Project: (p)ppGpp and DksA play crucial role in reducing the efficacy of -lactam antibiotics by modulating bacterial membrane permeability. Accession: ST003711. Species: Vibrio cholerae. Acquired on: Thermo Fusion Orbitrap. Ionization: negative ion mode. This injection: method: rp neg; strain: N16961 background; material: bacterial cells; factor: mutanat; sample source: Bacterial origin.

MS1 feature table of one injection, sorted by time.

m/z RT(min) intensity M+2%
264.9346 12.32 2.2e4 -
323.9094 12.32 2.1e4 -
255.9220 12.32 1.4e4 -
240.9289 12.32 1.4e4 -
537.9006 12.32 1.0e4 -
170.9442 12.32 1.0e4 -
485.8871 12.32 9.0e3 -
390.8808 12.32 7.3e3 -
376.9038 12.32 7.2e3 -
553.8747 12.32 6.4e3 -
269.2125 12.32 5.2e3 -
401.8534 12.32 5.0e3 -
296.9513 12.32 4.6e3 -
104.0351 12.32 4.3e3 -
118.9306 12.32 3.9e3 -
136.9097 12.32 3.3e3 -
154.9741 12.35 2.3e4 -
391.8970 12.35 1.1e4 -
588.8981 12.35 9.9e3 -
536.8846 12.35 9.8e3 -
114.9897 12.35 9.5e3 -
430.9287 12.35 8.5e3 -
666.8422 12.35 8.0e3 -
667.8586 12.35 6.1e3 -
475.8585 12.35 5.6e3 -
605.8165 12.35 5.6e3 -
526.8558 12.35 5.5e3 -
578.8693 12.35 5.1e3 -
367.9067 12.35 4.7e3 -
408.8872 12.35 4.5e3 -
150.9468 12.35 4.0e3 -
127.0011 12.35 3.6e3 -
683.8328 12.35 3.4e3 -
452.9230 12.38 2.7e4 -
401.9257 12.38 2.5e4 -
604.8722 12.38 6.6e3 -
228.9030 12.38 5.5e3 -
650.8684 12.41 1.2e4 -
308.9164 12.41 1.2e4 -
204.9568 12.41 8.7e3 -
527.8720 12.41 6.6e3 -
640.8399 12.41 6.5e3 -
317.9516 12.41 6.2e3 -
366.9024 12.41 4.3e3 -
444.8907 12.41 4.2e3 -
360.9744 12.41 4.1e3 -
402.8702 12.41 3.6e3 -
469.9132 12.43 1.6e4 -
417.8998 12.43 1.1e4 -
257.9191 12.43 7.5e3 -
520.9105 12.46 1.8e4 -
498.9161 12.46 5.8e3 -
166.9941 12.46 5.7e3 -
244.9717 12.46 5.6e3 -
126.9791 12.46 5.0e3 -
132.8677 12.49 2.6e4 -
91.0144 12.49 1.4e4 -
459.8844 12.49 8.4e3 -
184.9503 12.49 8.0e3 -
136.8628 12.49 7.5e3 -
554.8909 12.49 6.0e3 -
250.1450 12.49 4.5e3 -
537.8290 12.49 4.2e3 -
621.8623 12.49 4.0e3 -
330.9210 12.49 3.6e3 -
133.0141 12.52 4.1e3 -
453.9265 12.52 4.0e3 -
149.0242 12.52 3.9e3 -
280.9383 12.55 1.4e4 -
510.8818 12.55 8.5e3 -
605.8885 12.55 6.7e3 -
656.8857 12.55 4.7e3 -
236.9290 12.55 4.5e3 -
254.9266 12.55 4.3e3 -
90.9933 12.58 1.4e4 -
172.9579 12.58 7.0e3 -
201.9324 12.58 5.6e3 -
132.0301 12.58 5.4e3 -
388.9130 12.58 4.0e3 -
146.9879 12.58 3.9e3 -
159.9862 12.58 3.8e3 -
221.9030 12.58 2.7e3 -
152.9784 12.61 3.9e4 -
91.0142 12.61 1.6e4 -
470.8575 12.61 4.1e3 -
146.0457 12.61 3.8e3 -
176.9622 12.61 3.3e3 -
546.8412 12.61 3.1e3 -
661.8415 12.61 3.0e3 -
418.9160 12.64 8.4e3 -
254.9393 12.64 5.0e3 -
248.9221 12.64 3.9e3 -
282.9367 12.64 3.0e3 -
315.9338 12.67 4.1e3 -
155.0712 12.67 3.8e3 -
385.9389 12.67 3.8e3 -
219.9515 12.70 5.5e3 -
289.9344 12.70 3.8e3 -
622.8789 12.70 3.4e3 -
311.9348 12.70 3.2e3 -
136.8630 12.73 1.5e4 -
202.9609 12.73 6.0e3 -
365.8880 12.73 4.9e3 -
193.9519 12.73 4.3e3 -
182.8966 12.73 4.0e3 -
130.9574 12.73 3.9e3 -
186.9294 12.73 3.9e3 -
186.9339 12.73 2.6e3 -
101.0242 12.76 3.3e4 -
90.9926 12.76 1.5e4 -
177.9569 12.76 1.2e4 -
486.9035 12.76 5.8e3 -
163.0399 12.76 5.1e3 -
222.9502 12.76 4.7e3 -
367.9067 12.76 4.3e3 -
91.0549 12.76 3.3e3 -
124.9835 12.76 3.2e3 -
107.9937 12.76 3.0e3 -
134.0471 12.79 3.0e4 -
367.9187 12.79 3.3e3 -
232.9446 12.79 3.1e3 -
388.8913 12.79 2.8e3 -
90.9954 12.82 1.2e4 -
174.8289 12.82 5.6e3 -
272.9123 12.82 4.4e3 -
179.0349 12.82 3.8e3 -
96.9694 12.85 3.5e4 -
192.9934 12.85 2.4e4 -
242.9760 12.85 8.7e3 -
439.0860 12.85 4.2e3 -
511.8530 12.85 4.0e3 -
233.8612 12.88 4.2e3 -
596.6667 12.88 3.6e3 -
91.2348 12.91 5.6e3 -
298.9435 12.91 4.6e3 -
430.0117 12.91 4.3e3 -
134.0470 12.97 2.8e4 -
595.6640 12.97 1.7e4 -
90.7736 12.97 4.6e3 -
314.9141 12.97 4.1e3 -
163.9287 12.97 3.5e3 -
306.9242 12.97 3.0e3 -
270.9710 13.00 1.1e4 -
73.0293 13.00 4.1e3 -
221.9029 13.00 3.2e3 -
364.8963 13.00 3.1e3 -
316.8750 13.00 2.8e3 -
172.8319 13.02 5.5e3 -
187.9344 13.02 5.4e3 -
320.9534 13.02 4.8e3 -
181.9471 13.02 3.7e3 -
426.0226 13.02 3.1e3 -
285.9430 13.02 3.0e3 -
240.9028 13.05 2.6e3 -
90.9933 13.08 1.4e4 -
482.8997 13.08 4.3e3 -
92.0097 13.08 3.3e3 -
96.9694 13.11 3.8e4 -
173.1182 13.11 5.5e3 -
280.9413 13.11 5.2e3 -
392.9304 13.11 3.6e3 -
114.9896 13.14 8.0e3 -
201.8892 13.14 5.7e3 -
364.9352 13.14 4.5e3 -
435.8575 13.14 3.4e3 -
147.9700 13.17 4.8e3 -
430.0118 13.17 4.4e3 -
238.9571 13.17 2.6e3 -
91.2348 13.20 5.7e3 -
262.9118 13.20 3.5e3 -
134.0471 13.23 3.1e4 -
250.1450 13.23 4.1e3 -
338.9165 13.23 4.0e3 -
314.9529 13.23 3.9e3 -
177.0404 13.23 3.8e3 -
169.0869 13.23 3.3e3 -
320.9040 13.23 3.2e3 -
408.8873 13.23 2.6e3 -
91.0141 13.26 1.7e4 -
90.7736 13.26 3.8e3 -
143.1076 13.26 3.2e3 -
253.8269 13.26 3.2e3 -
194.9886 13.26 2.5e3 -
197.8898 13.30 3.8e4 -
326.9036 13.30 3.6e4 -
394.8909 13.30 3.1e4 -
216.8771 13.30 2.6e4 -
102.9486 13.30 2.6e4 -
170.8708 13.30 2.4e4 -
191.8550 13.30 2.3e4 -
224.9088 13.30 2.0e4 -
241.8991 13.30 1.9e4 -
172.8678 13.30 1.7e4 -
188.9331 13.30 1.7e4 -
163.9287 13.30 1.6e4 -
141.8680 13.30 1.6e4 -
307.8562 13.30 1.5e4 -
136.9097 13.30 1.4e4 -
185.8657 13.30 1.3e4 -
209.9190 13.30 1.1e4 -
182.8966 13.30 1.0e4 -
90.9947 13.30 1.0e4 -
159.8785 13.30 8.8e3 -
158.8466 13.30 8.7e3 -
111.0086 13.30 4.0e3 -
199.8499 13.30 4.0e3 -
606.0749 13.30 3.5e3 -
424.8185 13.30 2.7e3 -
106.9928 13.33 6.3e3 -
179.0349 13.33 4.0e3 -
164.9984 13.33 4.0e3 -
221.9029 13.33 3.9e3 -
114.9896 13.35 7.7e3 -
535.5866 13.35 4.4e3 -
101.0242 13.38 3.1e4 -
91.0140 13.38 1.4e4 -
525.1284 13.38 5.6e3 -
416.8469 13.38 3.4e3 -
440.9117 13.38 3.1e3 -
203.8863 13.38 3.1e3 -
146.9613 13.41 1.8e4 -
410.9354 13.41 3.5e3 -
402.9951 13.41 2.6e3 -
167.9729 13.47 4.1e3 -
160.8925 13.47 3.7e3 -
136.8924 13.47 3.1e3 -
321.9046 13.47 2.8e3 -
101.0242 13.50 3.3e4 -
344.9113 13.50 3.4e3 -
146.0458 13.50 3.1e3 -
378.8967 13.50 3.1e3 -
137.8989 13.50 3.0e3 -
365.8837 13.53 4.6e3 -
159.9862 13.53 4.0e3 -
146.9318 13.53 3.1e3 -
444.8897 13.53 3.1e3 -
172.9578 13.53 2.6e3 -
288.9368 13.56 4.2e3 -
354.9454 13.56 3.4e3 -
136.8629 13.59 8.0e3 -
605.8881 13.59 3.4e3 -
599.8713 13.59 3.4e3 -
208.9366 13.62 1.1e4 -
320.8865 13.62 3.7e3 -
403.8787 13.62 2.9e3 -
130.9790 13.62 2.7e3 -
507.8761 13.65 4.5e3 -
510.8817 13.65 3.0e3 -
125.0243 13.65 3.0e3 -
91.0143 13.68 1.4e4 -
211.9468 13.68 3.7e3 -
113.0002 13.68 3.3e3 -
222.8299 13.71 4.2e3 -
357.8732 13.71 3.3e3 -
198.9226 13.74 2.3e3 -
235.9088 13.77 2.6e3 -
215.9218 13.77 2.5e3 -
361.8724 13.80 3.9e3 -
208.9416 13.80 3.1e3 -
135.0450 13.80 3.0e3 -
